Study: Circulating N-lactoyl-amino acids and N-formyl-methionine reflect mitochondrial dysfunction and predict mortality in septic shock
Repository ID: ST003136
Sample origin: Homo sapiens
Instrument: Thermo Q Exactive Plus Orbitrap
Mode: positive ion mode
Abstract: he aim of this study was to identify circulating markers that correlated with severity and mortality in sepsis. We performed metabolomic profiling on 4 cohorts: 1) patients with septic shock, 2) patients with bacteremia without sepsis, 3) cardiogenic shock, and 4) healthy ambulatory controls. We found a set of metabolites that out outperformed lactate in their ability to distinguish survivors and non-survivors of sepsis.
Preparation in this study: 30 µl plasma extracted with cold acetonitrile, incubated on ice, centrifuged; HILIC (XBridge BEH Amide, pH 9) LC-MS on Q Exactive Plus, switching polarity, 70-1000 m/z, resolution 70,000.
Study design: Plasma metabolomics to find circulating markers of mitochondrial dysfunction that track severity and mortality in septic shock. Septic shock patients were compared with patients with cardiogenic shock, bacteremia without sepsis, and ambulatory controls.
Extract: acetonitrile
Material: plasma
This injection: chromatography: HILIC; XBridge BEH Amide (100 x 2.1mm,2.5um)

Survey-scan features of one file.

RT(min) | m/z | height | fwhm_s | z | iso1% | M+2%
3.48 | 250.038 | 9.2e4 | 10 | - | - | -
3.50 | 137.071 | 1.9e5 | 40 | - | - | -
3.50 | 206.102 | 1.9e5 | 10 | - | - | -
3.50 | 232.027 | 1.9e5 | 10 | - | - | -
3.50 | 340.130 | 6.9e4 | 13 | - | - | -
3.52 | 122.096 | 7.1e4 | 14 | - | - | -
3.54 | 377.145 | 5.5e5 | 8 | 1 | 17 | -
3.54 | 133.032 | 4.7e5 | 10 | - | - | -
3.54 | 102.128 | 4.4e5 | 10 | - | - | -
3.54 | 298.115 | 4.1e5 | 8 | - | - | -
3.54 | 312.172 | 3.8e5 | 5 | - | - | -
3.54 | 210.113 | 2.0e5 | 11 | 1 | 23 | -
3.54 | 368.125 | 1.5e5 | 16 | - | - | -
3.54 | 169.053 | 1.4e5 | 10 | - | - | -
3.54 | 182.053 | 1.2e5 | 8 | - | - | -
3.54 | 603.293 | 1.0e5 | 4 | - | - | -
3.54 | 447.092 | 9.7e4 | 13 | - | - | -
3.54 | 311.128 | 9.7e4 | 11 | - | - | -
3.54 | 621.303 | 8.1e4 | 5 | - | - | -
3.54 | 103.021 | 8.0e4 | 10 | - | - | -
3.56 | 324.136 | 9.3e5 | 13 | 1 | 17 | -
3.56 | 150.113 | 7.9e5 | 7 | 1 | 6 | -
3.56 | 126.066 | 5.1e5 | 7 | - | - | -
3.56 | 154.072 | 3.2e5 | 10 | - | - | -
3.56 | 285.027 | 2.1e5 | 8 | - | - | -
3.56 | 207.049 | 2.0e5 | 8 | - | - | -
3.56 | 99.044 | 1.2e5 | 11 | - | - | -
3.56 | 145.061 | 1.1e5 | 12 | - | - | -
3.56 | 228.067 | 1.1e5 | 14 | - | - | -
3.58 | 312.136 | 5.3e5 | 10 | - | - | -
3.58 | 240.160 | 2.0e5 | 5 | - | - | -
3.58 | 92.533 | 8.4e4 | 16 | - | - | -
3.58 | 81.034 | 8.1e4 | 18 | - | - | -
3.60 | 112.051 | 1.2e6 | 8 | 1 | 5 | -
3.60 | 227.175 | 7.9e5 | 6 | 1 | 11 | -
3.60 | 197.129 | 7.4e5 | 8 | 1 | 12 | -
3.60 | 474.321 | 3.7e5 | 7 | 1 | 33 | -
3.60 | 244.093 | 3.6e5 | 7 | - | - | -
3.60 | 485.268 | 3.1e5 | 5 | - | - | -
3.60 | 79.228 | 2.0e5 | 6 | - | - | -
3.60 | 93.055 | 1.8e5 | 10 | - | - | -
3.60 | 79.006 | 1.7e5 | 10 | - | - | -
3.60 | 158.118 | 1.7e5 | 8 | - | - | -
3.60 | 374.254 | 1.4e5 | 11 | - | - | -
3.60 | 548.234 | 1.4e5 | 10 | - | - | -
3.60 | 175.087 | 1.3e5 | 10 | - | - | -
3.60 | 295.096 | 1.2e5 | 21 | - | - | -
3.60 | 328.130 | 1.2e5 | 12 | - | - | -
3.60 | 169.134 | 9.9e4 | 6 | - | - | -
3.60 | 507.047 | 9.5e4 | 6 | - | - | -
3.60 | 144.102 | 9.4e4 | 25 | - | - | -
3.60 | 337.051 | 8.4e4 | 15 | - | - | -
3.60 | 251.114 | 7.8e4 | 11 | - | - | -
3.60 | 146.060 | 6.9e4 | 13 | - | - | -
3.62 | 184.118 | 1.5e6 | 8 | 1 | 7 | -
3.62 | 182.067 | 1.2e6 | 7 | - | - | -
3.62 | 91.054 | 1.1e6 | 8 | - | - | -
3.62 | 245.150 | 1.1e6 | 6 | 1 | 14 | -
3.62 | 404.191 | 9.4e5 | 6 | 1 | 26 | -
3.62 | 149.081 | 5.0e5 | 8 | - | - | -
3.62 | 395.047 | 4.9e5 | 20 | - | - | -
3.62 | 177.127 | 4.8e5 | 5 | - | - | -
3.62 | 131.070 | 4.1e5 | 13 | - | - | -
3.62 | 119.070 | 4.1e5 | 7 | - | - | -
3.62 | 288.092 | 3.9e5 | 11 | - | - | -
3.62 | 388.197 | 3.7e5 | 5 | 1 | 16 | -
3.62 | 98.060 | 3.0e5 | 13 | - | - | -
3.62 | 75.044 | 2.8e5 | 8 | - | - | -
3.62 | 235.044 | 2.5e5 | 7 | - | - | -
3.62 | 344.041 | 2.4e5 | 24 | - | - | -
3.62 | 158.081 | 2.3e5 | 15 | - | - | -
3.62 | 189.073 | 2.1e5 | 10 | - | - | -
3.62 | 259.104 | 2.0e5 | 7 | - | - | -
3.62 | 101.060 | 1.7e5 | 8 | - | - | -
3.62 | 79.450 | 1.7e5 | 17 | - | - | -
3.62 | 193.122 | 1.6e5 | 6 | - | - | -
3.62 | 245.096 | 1.5e5 | 16 | - | - | -
3.62 | 481.185 | 1.3e5 | 6 | - | - | -
3.62 | 369.154 | 1.1e5 | 5 | - | - | -
3.62 | 101.041 | 1.1e5 | 7 | - | - | -
3.62 | 149.096 | 1.0e5 | 6 | - | - | -
3.62 | 271.065 | 8.8e4 | 7 | - | - | -
3.62 | 78.784 | 8.4e4 | 18 | - | - | -
3.62 | 296.078 | 8.2e4 | 6 | - | - | -
3.62 | 287.095 | 7.5e4 | 6 | - | - | -
3.62 | 87.044 | 7.1e4 | 8 | - | - | -
3.64 | 160.076 | 6.3e5 | 5 | - | - | -
3.64 | 147.065 | 4.0e5 | 11 | - | - | -
3.64 | 175.077 | 3.0e5 | 8 | - | - | -
3.64 | 297.144 | 2.9e5 | 6 | - | - | -
3.64 | 301.139 | 2.8e5 | 8 | - | - | -
3.64 | 458.348 | 2.8e5 | 5 | - | - | -
3.64 | 414.300 | 2.7e5 | 5 | - | - | -
3.64 | 219.076 | 2.5e5 | 12 | - | - | -
3.64 | 129.055 | 2.1e5 | 11 | - | - | -
3.64 | 369.129 | 2.1e5 | 18 | - | - | -
3.64 | 83.049 | 1.9e5 | 13 | - | - | -
3.64 | 339.048 | 1.9e5 | 20 | - | - | -
3.64 | 111.044 | 1.5e5 | 15 | - | - | -
3.64 | 334.092 | 1.4e5 | 17 | - | - | -
3.64 | 873.076 | 1.3e5 | 17 | - | - | -
3.64 | 234.041 | 8.4e4 | 17 | - | - | -
3.64 | 418.554 | 8.1e4 | 12 | - | - | -
3.64 | 283.008 | 8.0e4 | 5 | - | - | -
3.64 | 207.113 | 7.6e4 | 7 | - | - | -
3.66 | 518.112 | 3.5e5 | 5 | - | - | -
3.66 | 254.103 | 1.7e5 | 8 | - | - | -
3.66 | 230.046 | 1.3e5 | 23 | - | - | -
3.66 | 226.107 | 1.1e5 | 8 | - | - | -
3.66 | 478.198 | 1.1e5 | 8 | - | - | -
3.66 | 145.032 | 1.1e5 | 17 | - | - | -
3.66 | 88.064 | 1.0e5 | 20 | - | - | -
3.66 | 630.421 | 9.4e4 | 8 | - | - | -
3.66 | 520.108 | 8.5e4 | 5 | - | - | -
3.66 | 195.069 | 7.5e4 | 24 | - | - | -
3.68 | 266.116 | 1.6e6 | 7 | - | - | -
3.68 | 295.129 | 7.1e5 | 5 | - | - | -
3.68 | 332.243 | 6.6e5 | 8 | - | - | -
3.68 | 101.071 | 6.1e5 | 6 | - | - | -
3.68 | 166.086 | 3.5e5 | 7 | - | - | -
3.68 | 364.162 | 2.9e5 | 5 | - | - | -
3.68 | 190.098 | 2.7e5 | 5 | - | - | -
3.68 | 170.045 | 2.5e5 | 5 | - | - | -
3.68 | 495.062 | 2.3e5 | 20 | - | - | -
3.68 | 120.081 | 2.0e5 | 7 | - | - | -
3.68 | 199.144 | 2.0e5 | 9 | - | - | -
3.68 | 378.177 | 1.6e5 | 13 | - | - | -
3.68 | 141.999 | 1.2e5 | 8 | - | - | -
3.68 | 452.045 | 1.2e5 | 17 | - | - | -
3.68 | 148.043 | 1.1e5 | 8 | - | - | -
3.68 | 311.548 | 9.5e4 | 18 | - | - | -
3.70 | 444.056 | 1.6e6 | 23 | - | - | -
3.70 | 342.044 | 1.1e6 | 18 | - | - | -
3.70 | 499.056 | 1.1e6 | 13 | - | - | -
3.70 | 393.050 | 1.1e6 | 20 | - | - | -
3.70 | 393.129 | 1.1e6 | 7 | 1 | 20 | -
3.70 | 448.051 | 1.1e6 | 23 | - | - | -
3.70 | 391.053 | 1.1e6 | 20 | - | - | -
3.70 | 323.171 | 1.0e6 | 15 | 1 | 19 | -
3.70 | 171.076 | 1.0e6 | 6 | - | - | -
3.70 | 179.041 | 9.7e5 | 19 | - | - | -
3.70 | 177.044 | 9.7e5 | 20 | - | - | -
3.70 | 285.047 | 8.6e5 | 18 | - | - | -
3.70 | 83.060 | 8.4e5 | 7 | - | - | -
3.70 | 501.054 | 7.8e5 | 14 | - | - | -
3.70 | 127.050 | 6.9e5 | 11 | - | - | -
3.70 | 219.113 | 6.6e5 | 5 | - | - | -
3.70 | 707.076 | 6.6e5 | 23 | - | - | -
3.70 | 497.059 | 6.3e5 | 24 | - | - | -
3.70 | 287.044 | 6.2e5 | 15 | - | - | -
3.70 | 442.059 | 6.0e5 | 23 | - | - | -
3.70 | 283.050 | 5.3e5 | 19 | - | - | -
3.70 | 554.057 | 5.3e5 | 12 | 1 | 45 | 32
3.70 | 552.060 | 5.1e5 | 15 | - | - | -
3.70 | 310.176 | 4.5e5 | 17 | - | - | -
3.70 | 389.056 | 4.4e5 | 20 | - | - | -
3.70 | 450.048 | 4.1e5 | 21 | - | - | -
3.70 | 553.059 | 4.1e5 | 13 | - | - | -
3.70 | 85.048 | 4.0e5 | 5 | - | - | -
3.70 | 721.055 | 4.0e5 | 17 | - | - | -
3.70 | 319.165 | 3.8e5 | 8 | 1 | 19 | -
3.70 | 503.050 | 3.4e5 | 14 | - | - | -
3.70 | 551.061 | 3.4e5 | 14 | - | - | -
3.70 | 220.097 | 3.2e5 | 5 | - | - | -
3.70 | 181.038 | 3.1e5 | 18 | - | - | -
3.70 | 88.087 | 2.9e5 | 3 | - | - | -
3.70 | 79.228 | 2.7e5 | 7 | - | - | -
3.70 | 249.076 | 2.6e5 | 5 | - | - | -
3.70 | 660.064 | 2.5e5 | 14 | - | - | -
3.70 | 550.062 | 2.4e5 | 12 | - | - | -
3.70 | 79.006 | 2.1e5 | 7 | - | - | -
3.70 | 79.450 | 2.1e5 | 5 | - | - | -
3.70 | 124.039 | 1.9e5 | 21 | - | - | -
3.70 | 658.065 | 1.9e5 | 9 | - | - | -
3.70 | 289.041 | 1.8e5 | 13 | - | - | -
3.70 | 397.045 | 1.8e5 | 17 | - | - | -
3.70 | 607.059 | 1.8e5 | 20 | - | - | -
3.70 | 872.076 | 1.5e5 | 7 | - | - | -
3.70 | 723.052 | 1.4e5 | 6 | - | - | -
3.70 | 341.045 | 1.4e5 | 19 | - | - | -
3.70 | 131.047 | 1.4e5 | 6 | - | - | -
3.70 | 609.056 | 1.3e5 | 9 | - | - | -
3.70 | 103.050 | 1.3e5 | 7 | - | - | -
3.70 | 100.039 | 1.3e5 | 9 | - | - | -
3.70 | 118.050 | 1.2e5 | 9 | - | - | -
3.70 | 445.054 | 1.2e5 | 18 | - | - | -
3.70 | 662.060 | 1.2e5 | 9 | - | - | -
3.70 | 447.051 | 1.2e5 | 18 | - | - | -
3.70 | 79.672 | 1.1e5 | 9 | - | - | -
3.70 | 90.055 | 1.1e5 | 16 | - | - | -
3.70 | 303.074 | 1.0e5 | 17 | - | - | -
3.70 | 95.013 | 1.0e5 | 7 | - | - | -
3.70 | 229.099 | 1.0e5 | 8 | - | - | -
3.70 | 173.071 | 8.7e4 | 11 | - | - | -
3.70 | 113.107 | 8.5e4 | 7 | - | - | -
3.70 | 175.112 | 7.8e4 | 11 | - | - | -
3.70 | 718.023 | 7.6e4 | 14 | - | - | -
3.70 | 95.086 | 7.4e4 | 29 | - | - | -
3.70 | 150.055 | 7.0e4 | 6 | - | - | -
3.72 | 74.097 | 1.5e6 | 37 | - | - | -
